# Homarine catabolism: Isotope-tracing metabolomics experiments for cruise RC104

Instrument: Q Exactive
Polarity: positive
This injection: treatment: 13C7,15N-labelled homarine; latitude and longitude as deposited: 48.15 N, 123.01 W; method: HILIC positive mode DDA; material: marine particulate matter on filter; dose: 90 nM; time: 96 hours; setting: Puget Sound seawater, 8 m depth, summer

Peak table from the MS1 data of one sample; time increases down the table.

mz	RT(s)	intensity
422.0962	718	8.6e3
103.0869	718	8.5e3
97.0288	720	1.4e4
86.0798	720	1.1e4
230.2476	720	8.3e3
256.1651	720	8.2e3
392.2869	720	7.8e3
91.0524	721	1.9e4
127.0390	721	1.1e4
116.0344	721	1.0e4
184.0749	721	8.1e3
266.1230	723	3.2e4
202.0708	723	1.7e4
145.0494	723	1.4e4
320.1091	723	1.4e4
273.2532	723	9.6e3
130.1338	723	9.1e3
325.1124	724	3.6e4
130.1590	724	2.1e4
279.0588	725	5.7e4
295.0363	725	2.7e4
296.0376	725	1.5e4
112.0508	725	1.0e4
186.1851	725	8.2e3
198.0107	727	3.7e4
238.0322	727	2.1e4
336.0521	727	2.0e4
223.0325	727	1.3e4
310.1755	727	1.1e4
226.0497	727	9.0e3
69.0341	728	6.2e4
348.0698	728	4.9e4
357.0259	728	3.4e4
238.0448	728	3.3e4
128.0706	728	2.8e4
130.0863	728	2.0e4
68.0501	728	1.9e4
208.0929	728	1.7e4
352.0297	728	1.1e4
176.0745	728	1.0e4
